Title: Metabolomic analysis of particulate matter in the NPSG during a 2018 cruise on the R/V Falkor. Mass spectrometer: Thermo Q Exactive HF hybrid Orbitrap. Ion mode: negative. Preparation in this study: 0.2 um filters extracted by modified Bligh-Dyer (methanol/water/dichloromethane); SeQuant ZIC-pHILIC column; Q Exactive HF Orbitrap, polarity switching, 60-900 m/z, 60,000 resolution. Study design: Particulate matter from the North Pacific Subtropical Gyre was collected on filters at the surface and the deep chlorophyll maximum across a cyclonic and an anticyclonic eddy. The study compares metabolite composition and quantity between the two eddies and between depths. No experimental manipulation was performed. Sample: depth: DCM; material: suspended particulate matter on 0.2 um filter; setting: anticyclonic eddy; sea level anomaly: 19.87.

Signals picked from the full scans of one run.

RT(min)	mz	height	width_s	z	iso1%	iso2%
5.21	169.086	1.3e5	13	-	-	-
5.21	203.056	1.1e5	55	-	-	-
5.21	117.055	1.0e5	43	-	-	-
5.21	205.108	9.8e4	5	-	-	-
5.21	100.039	9.1e4	13	-	-	-
5.22	61.036	2.9e5	51	-	-	-
5.22	205.159	9.4e4	8	-	-	-
5.24	61.017	5.7e5	12	-	-	-
5.24	61.027	2.3e5	6	-	-	-
5.24	63.999	1.6e5	15	-	-	-
5.24	134.960	1.4e5	8	-	-	-
5.24	229.072	9.4e4	5	-	-	-
5.24	122.966	9.0e4	5	-	-	-
5.25	61.010	1.9e5	9	-	-	-
5.25	60.974	1.5e5	7	-	-	-
5.25	127.075	1.3e5	8	-	-	-
5.25	311.169	9.0e4	7	-	-	-
5.25	287.150	8.8e4	6	-	-	-
5.27	60.869	4.8e5	7	-	-	-
5.27	60.957	2.9e5	14	-	-	-
5.27	101.023	2.0e5	39	-	-	-
5.27	60.974	1.8e5	37	-	-	-
5.28	105.045	5.3e5	6	-	-	-
5.28	118.040	5.2e5	7	-	-	-
5.28	136.051	2.6e5	7	-	-	-
5.31	171.067	4.8e5	6	-	-	-
5.31	92.024	4.3e5	5	-	-	-
5.31	138.066	3.1e5	6	-	-	-
5.31	110.035	2.2e5	7	-	-	-
5.31	111.055	2.2e5	17	-	-	-
5.31	66.009	2.0e5	6	-	-	-
5.31	95.024	1.7e5	11	-	-	-
5.31	140.985	1.5e5	21	-	-	-
5.31	111.019	1.4e5	6	-	-	-
5.31	194.905	1.3e5	27	-	-	-
5.31	205.108	1.0e5	5	-	-	-
5.31	167.071	8.6e4	9	-	-	-
5.33	120.056	5.7e5	6	-	-	-
5.33	82.040	5.3e5	5	-	-	-
5.33	130.040	4.8e5	8	-	-	-
5.33	65.013	4.6e5	5	-	-	-
5.33	163.062	3.9e5	6	-	-	-
5.33	68.013	3.7e5	10	-	-	-
5.33	157.051	3.5e5	6	-	-	-
5.33	150.066	3.3e5	8	-	-	-
5.33	136.051	3.3e5	4	-	-	-
5.33	148.051	3.1e5	5	-	-	-
5.33	317.125	9.2e4	6	-	-	-
5.34	99.044	3.4e5	266	-	-	-
5.34	61.027	2.5e5	12	-	-	-
5.34	119.034	1.6e5	32	-	-	-
5.34	389.182	1.5e5	62	-	-	-
5.34	157.086	1.3e5	66	-	-	-
5.34	150.055	8.9e4	18	-	-	-
5.36	121.065	7.7e4	9	-	-	-
5.39	180.957	1.6e5	50	-	-	-
5.39	213.073	1.2e5	18	-	-	-
5.39	115.033	8.2e4	6	-	-	-
5.40	290.133	1.7e5	28	-	-	-
5.40	169.086	1.2e5	13	-	-	-
5.42	60.957	2.2e5	14	-	-	-
5.42	321.156	9.3e4	14	-	-	-
5.42	189.113	9.1e4	17	-	-	-
5.42	80.916	8.5e4	5	-	-	-
5.44	311.169	1.4e5	13	-	-	-
5.44	200.173	1.3e5	24	-	-	-
5.45	153.091	1.5e5	10	-	-	-
5.45	114.019	1.4e5	22	-	-	-
5.45	357.192	1.4e5	17	-	-	-
5.45	60.978	1.3e5	14	-	-	-
5.45	449.240	1.3e5	6	-	-	-
5.46	199.134	1.2e5	29	-	-	-
5.46	146.024	8.6e4	11	-	-	-
5.48	333.156	4.4e5	81	-	-	-
5.48	171.067	2.7e5	7	-	-	-
5.48	162.067	1.8e5	8	-	-	-
5.48	110.035	1.7e5	7	-	-	-
5.48	299.150	1.4e5	44	-	-	-
5.48	199.061	1.2e5	6	-	-	-
5.48	125.035	9.6e4	14	-	-	-
5.49	135.970	5.7e5	191	-	-	-
5.49	317.161	4.8e5	51	-	-	-
5.49	335.172	3.0e5	83	-	-	-
5.49	249.970	2.7e5	40	-	-	-
5.49	134.035	2.7e5	7	-	-	-
5.49	315.145	2.4e5	53	-	-	-
5.49	560.876	1.9e5	15	-	-	-
5.49	186.078	1.7e5	18	-	-	-
5.49	329.161	1.7e5	51	-	-	-
5.49	319.140	1.5e5	32	-	-	-
5.49	403.198	1.5e5	13	-	-	-
5.49	299.114	1.5e5	41	-	-	-
5.49	96.056	1.4e5	20	-	-	-
5.49	215.165	1.4e5	57	-	-	-
5.49	387.203	1.3e5	8	-	-	-
5.49	287.151	1.2e5	31	-	-	-
5.49	389.219	1.2e5	9	-	-	-
5.49	96.008	9.0e4	16	-	-	-
5.49	185.118	8.9e4	11	-	-	-
5.51	375.203	3.0e5	28	-	-	-
5.51	431.229	1.2e5	25	-	-	-
5.51	93.008	9.4e4	20	-	-	-
5.51	303.109	9.1e4	10	-	-	-
5.53	61.027	2.3e5	23	-	-	-
5.53	60.975	1.5e5	10	-	-	-
5.53	183.066	9.1e4	16	-	-	-
5.54	213.113	8.5e4	14	-	-	-
5.57	127.075	9.5e4	7	-	-	-
5.57	139.075	9.4e4	9	-	-	-
5.59	131.083	1.7e5	21	-	-	-
5.59	227.328	1.6e5	8	-	-	-
5.59	123.044	1.2e5	20	-	-	-
5.59	99.019	1.1e5	8	-	-	-
5.59	137.060	7.5e4	11	-	-	-
5.60	60.869	4.8e5	6	-	-	-
5.62	243.087	2.0e5	18	-	-	-
5.62	255.087	1.4e5	39	-	-	-
5.62	239.140	1.0e5	29	-	-	-
5.62	315.182	9.2e4	10	-	-	-
5.63	65.013	3.7e5	8	-	-	-
5.63	81.045	3.5e5	5	-	-	-
5.63	107.043	3.3e5	5	-	-	-
5.63	122.035	1.8e5	14	-	-	-
5.63	144.056	1.7e5	10	-	-	-
5.63	61.005	1.5e5	12	-	-	-
5.63	146.071	1.5e5	11	-	-	-
5.63	134.071	1.3e5	14	-	-	-
5.63	100.039	1.1e5	25	-	-	-
5.63	74.024	1.0e5	10	-	-	-
5.63	202.073	9.9e4	9	-	-	-
5.63	205.160	8.5e4	22	-	-	-
5.63	143.034	7.4e4	6	-	-	-
5.65	92.024	4.0e5	7	-	-	-
5.65	65.997	2.7e5	11	-	-	-
5.65	60.957	2.7e5	27	-	-	-
5.65	133.051	2.3e5	8	-	-	-
5.65	363.166	1.7e5	37	-	-	-
5.65	111.019	1.5e5	8	-	-	-
5.65	331.140	1.4e5	59	-	-	-
5.65	111.044	1.3e5	20	-	-	-
5.65	125.060	9.0e4	12	-	-	-
5.66	273.135	4.9e5	91	1	14	-
5.66	331.177	1.8e5	83	-	-	-
5.66	227.092	1.6e5	88	-	-	-
5.66	293.125	1.3e5	48	-	-	-
5.66	449.240	1.2e5	16	-	-	-
5.66	134.960	9.8e4	23	-	-	-
5.66	105.935	8.1e4	12	-	-	-
5.66	206.075	7.9e4	6	-	-	-
5.66	167.071	7.9e4	23	-	-	-
5.68	290.133	1.4e5	33	-	-	-
5.68	166.050	1.0e5	22	-	-	-
5.68	157.015	8.3e4	11	-	-	-
5.70	275.114	3.4e5	68	-	-	-
5.70	261.098	1.5e5	49	-	-	-
5.70	260.122	1.3e5	53	-	-	-
5.71	178.071	3.6e5	16	-	-	-
5.71	116.071	3.5e5	16	-	-	-
5.71	237.124	3.3e5	216	-	-	-
5.71	349.187	1.5e5	54	-	-	-
5.71	227.201	1.5e5	26	-	-	-
5.71	205.108	1.3e5	40	-	-	-
5.71	318.164	1.0e5	7	-	-	-
5.71	138.019	7.0e4	9	-	-	-
5.73	389.218	1.1e5	14	-	-	-
5.73	433.244	1.1e5	20	-	-	-
5.73	311.169	8.0e4	7	-	-	-
5.73	220.090	6.6e4	7	-	-	-
5.74	235.119	3.7e5	74	-	-	-
5.76	60.957	2.0e5	9	-	-	-
5.79	405.213	1.7e5	71	-	-	-
5.79	199.061	1.3e5	6	-	-	-
5.80	97.065	3.3e5	137	-	-	-
5.80	191.092	1.6e5	79	-	-	-
5.82	61.001	5.5e5	7	-	-	-
5.82	60.869	4.9e5	15	-	-	-
5.82	61.027	2.6e5	19	-	-	-
5.82	103.039	1.4e5	45	-	-	-
5.82	349.151	1.1e5	5	-	-	-
5.83	114.935	6.0e5	25	-	-	-
5.83	277.166	1.6e5	73	-	-	-
5.83	117.091	9.5e4	7	-	-	-
5.85	231.124	1.6e5	51	-	-	-
5.86	98.024	2.2e5	13	-	-	-
5.86	74.024	8.4e4	9	-	-	-
5.86	137.035	8.4e4	23	-	-	-
5.86	189.113	8.0e4	17	-	-	-
5.88	82.040	4.2e5	8	-	-	-
5.88	92.024	3.5e5	5	-	-	-
5.88	105.045	3.4e5	17	-	-	-
5.88	65.013	3.3e5	4	-	-	-
5.88	68.013	3.2e5	19	-	-	-
5.88	81.045	2.6e5	20	-	-	-
5.88	66.009	2.3e5	8	-	-	-
5.88	110.035	2.0e5	17	-	-	-
5.88	133.051	1.9e5	17	-	-	-
5.88	124.051	1.8e5	23	-	-	-
5.88	61.010	1.8e5	30	-	-	-
5.88	108.019	1.6e5	15	-	-	-
5.88	162.066	1.5e5	27	-	-	-
5.88	96.056	1.4e5	11	-	-	-
5.88	134.071	1.4e5	7	-	-	-
5.88	95.024	1.3e5	15	-	-	-
5.88	111.019	1.2e5	21	-	-	-
5.88	122.967	1.0e5	9	-	-	-
5.88	121.040	9.3e4	11	-	-	-
5.88	200.173	9.1e4	14	-	-	-
5.88	169.098	7.6e4	12	-	-	-
5.89	107.024	2.0e5	14	-	-	-
5.89	151.062	1.8e5	24	-	-	-
5.89	100.039	1.5e5	10	-	-	-
5.89	125.035	1.2e5	15	-	-	-
5.91	60.974	1.6e5	30	-	-	-
5.91	169.086	1.3e5	30	-	-	-
5.91	194.905	1.3e5	19	-	-	-
5.91	225.113	9.5e4	5	-	-	-
5.92	359.171	1.2e5	22	-	-	-
5.92	351.166	7.5e4	9	-	-	-
5.94	61.027	2.9e5	14	-	-	-
5.94	166.050	1.0e5	20	-	-	-
5.95	82.029	3.7e5	5	-	-	-
5.95	123.055	3.2e5	29	-	-	-
5.95	171.067	2.9e5	17	-	-	-
5.95	65.997	2.8e5	22	-	-	-
5.95	148.051	2.8e5	11	-	-	-
5.95	217.071	2.1e5	61	-	-	-
5.95	245.139	1.6e5	83	-	-	-
5.95	139.016	1.5e5	39	-	-	-
5.95	157.015	1.2e5	10	-	-	-
5.95	78.918	1.2e5	7	-	-	-
5.97	130.040	2.8e5	12	-	-	-
5.97	278.133	1.9e5	70	-	-	-
5.97	229.072	1.1e5	23	-	-	-
5.97	117.055	1.0e5	14	-	-	-
5.97	361.187	9.1e4	10	-	-	-
5.99	61.017	2.5e5	10	-	-	-
5.99	146.071	1.2e5	22	-	-	-
5.99	108.056	1.1e5	13	-	-	-
5.99	291.109	8.8e4	6	-	-	-
6.00	391.198	2.2e5	56	-	-	-
6.00	293.161	1.1e5	10	-	-	-
6.02	301.166	1.7e5	55	-	-	-
6.02	119.034	1.1e5	16	-	-	-
6.03	198.078	1.3e5	12	-	-	-
6.03	144.056	1.1e5	18	-	-	-
6.03	125.060	9.4e4	16	-	-	-
6.03	287.150	9.3e4	22	-	-	-
6.03	241.072	7.5e4	10	-	-	-
6.05	303.109	6.7e4	7	-	-	-
6.06	61.010	2.1e5	17	-	-	-
6.06	345.156	1.8e5	9	-	-	-
6.06	235.082	1.6e5	65	-	-	-
6.06	117.091	7.0e4	7	-	-	-
6.09	60.870	5.7e5	10	-	-	-
6.09	61.009	1.5e5	7	-	-	-
6.11	99.019	1.3e5	20	-	-	-
6.11	167.071	1.0e5	10	-	-	-
6.12	247.082	1.5e5	125	-	-	-
6.12	336.327	1.3e5	14	-	-	-
6.14	311.169	1.2e5	24	-	-	-
6.17	127.075	1.3e5	11	-	-	-
6.19	114.019	1.5e5	39	-	-	-
6.19	255.087	7.2e4	7	-	-	-
6.19	123.044	7.0e4	6	-	-	-
6.20	101.034	1.3e5	32	-	-	-
6.20	260.122	1.2e5	8	-	-	-
6.20	183.066	7.6e4	7	-	-	-
6.23	60.974	1.9e5	21	-	-	-
6.23	246.930	1.2e5	10	-	-	-
6.23	293.161	1.2e5	6	-	-	-
6.23	170.996	1.1e5	14	-	-	-
6.23	239.140	9.7e4	18	-	-	-
6.25	131.035	4.2e5	14	-	-	-
6.25	60.869	3.6e5	5	-	-	-
6.26	180.957	1.5e5	36	-	-	-
6.26	299.150	1.1e5	8	-	-	-
6.28	205.108	1.4e5	19	-	-	-
6.28	100.039	1.1e5	18	-	-	-
6.29	61.017	5.6e5	10	-	-	-
6.29	361.188	1.4e5	7	-	-	-
6.29	225.113	1.4e5	11	-	-	-
6.29	231.124	1.3e5	23	-	-	-
6.29	137.940	1.1e5	13	-	-	-
6.31	135.970	4.4e5	98	-	-	-
6.31	121.028	2.4e5	10	-	-	-
6.31	227.201	1.1e5	32	-	-	-
6.31	229.072	1.0e5	10	-	-	-
6.34	60.974	1.7e5	15	-	-	-
6.35	60.869	5.3e5	13	-	-	-
6.35	61.027	2.9e5	17	-	-	-
6.35	293.125	1.2e5	27	-	-	-
6.37	60.958	1.4e5	7	-	-	-
6.37	78.918	1.3e5	15	-	-	-
6.37	301.166	1.2e5	14	-	-	-
6.40	61.036	2.3e5	64	-	-	-
6.40	168.004	2.0e5	84	-	-	-
6.40	229.144	1.7e5	12	-	-	-
6.40	110.035	1.6e5	11	-	-	-
6.40	162.066	1.4e5	18	-	-	-
6.40	121.040	1.1e5	13	-	-	-
6.40	173.957	7.5e4	12	-	-	-
6.41	144.056	1.3e5	6	-	-	-
6.41	259.082	1.3e5	11	-	-	-
6.41	117.055	1.1e5	38	-	-	-
6.43	194.905	1.7e5	28	-	-	-
6.43	301.130	1.4e5	16	-	-	-
6.43	405.213	1.2e5	10	-	-	-
6.43	169.086	1.0e5	18	-	-	-
6.44	87.008	4.2e5	53	-	-	-
6.44	290.133	1.3e5	13	-	-	-
6.44	122.966	1.2e5	16	-	-	-
6.46	146.071	1.8e5	15	-	-	-
6.46	127.075	1.6e5	14	-	-	-
6.46	329.161	1.5e5	30	-	-	-
6.46	137.939	1.3e5	7	-	-	-
6.46	349.187	1.2e5	21	-	-	-
6.48	135.944	3.1e5	135	-	-	-
6.49	120.056	3.7e5	15	-	-	-
6.49	373.187	1.3e5	6	-	-	-
6.49	166.050	1.2e5	22	-	-	-
6.49	100.039	8.6e4	6	-	-	-
6.49	172.976	7.4e4	10	-	-	-
6.51	299.114	1.3e5	36	-	-	-
6.51	277.166	7.9e4	8	-	-	-
6.52	165.019	2.0e5	60	-	-	-
6.52	345.156	1.4e5	18	-	-	-
6.52	319.140	1.2e5	26	-	-	-
6.52	124.998	1.1e5	16	-	-	-
6.52	389.182	9.9e4	9	-	-	-
6.52	199.133	9.6e4	9	-	-	-
6.54	219.087	5.6e5	148	-	-	-
6.54	287.114	1.8e5	53	-	-	-
6.54	110.035	1.7e5	5	-	-	-
6.54	191.056	1.1e5	22	-	-	-
6.55	299.150	1.2e5	8	-	-	-
6.55	111.055	1.0e5	5	-	-	-
6.55	139.076	8.3e4	9	-	-	-
6.57	61.027	3.0e5	16	-	-	-
6.57	325.185	1.3e5	13	-	-	-
6.57	562.874	1.1e5	8	-	-	-
6.57	143.034	1.0e5	6	-	-	-
6.58	80.011	1.4e5	20	-	-	-
6.58	150.055	1.3e5	9	-	-	-
6.58	95.024	1.2e5	12	-	-	-
6.60	157.086	1.2e5	14	-	-	-
6.61	359.172	1.0e5	12	-	-	-
6.61	311.169	1.0e5	19	-	-	-
6.63	75.008	1.9e5	89	-	-	-
6.63	301.166	1.2e5	7	-	-	-
6.64	331.140	1.3e5	8	-	-	-
6.64	260.122	1.3e5	17	-	-	-
6.64	225.113	7.6e4	9	-	-	-
6.66	114.935	5.8e5	41	-	-	-
6.66	172.023	2.8e5	15	-	-	-
6.66	61.017	2.1e5	5	-	-	-
6.66	230.014	1.2e5	13	-	-	-
6.66	285.135	1.2e5	6	-	-	-
6.66	373.187	1.2e5	19	-	-	-
6.66	231.124	1.1e5	20	-	-	-
6.66	363.166	1.1e5	5	-	-	-
6.66	287.150	9.2e4	12	-	-	-
6.66	255.087	9.0e4	5	-	-	-
6.67	61.004	1.7e5	14	-	-	-
6.67	60.974	1.7e5	16	-	-	-
6.67	137.940	1.4e5	36	-	-	-
6.67	151.039	1.3e5	27	-	-	-
6.69	133.015	4.5e5	16	-	-	-
6.69	190.022	2.0e5	9	-	-	-
6.69	136.012	1.5e5	6	-	-	-
6.70	60.980	1.7e5	5	-	-	-
6.70	293.125	1.3e5	9	-	-	-
6.70	321.156	1.0e5	9	-	-	-
6.72	111.044	1.5e5	59	-	-	-
6.73	227.332	1.8e5	12	-	-	-
6.73	60.974	1.4e5	9	-	-	-
6.73	189.040	1.0e5	12	-	-	-
6.73	166.050	9.7e4	10	-	-	-
6.73	343.176	8.3e4	9	-	-	-
6.75	124.998	1.1e5	18	-	-	-
6.75	157.015	1.1e5	17	-	-	-
6.76	233.103	3.6e5	121	-	-	-
6.76	257.140	1.4e5	43	-	-	-
6.76	331.177	1.3e5	23	-	-	-
6.76	277.166	1.2e5	11	-	-	-
6.76	299.150	1.0e5	6	-	-	-
6.78	121.051	3.1e5	15	-	-	-
6.78	108.019	1.6e5	20	-	-	-
6.78	290.133	9.4e4	14	-	-	-
6.79	105.045	3.7e5	14	-	-	-
6.79	172.062	1.3e5	6	-	-	-
6.81	102.055	1.1e5	12	-	-	-
6.81	191.056	9.6e4	14	-	-	-
6.82	249.098	1.8e5	62	-	-	-
6.82	213.073	1.1e5	7	-	-	-
6.82	199.061	9.9e4	15	-	-	-
6.84	185.154	1.6e5	51	-	-	-
6.84	125.060	1.1e5	32	-	-	-
6.86	171.067	2.8e5	15	-	-	-
6.86	173.082	2.2e5	66	-	-	-
6.86	146.024	1.1e5	8	-	-	-
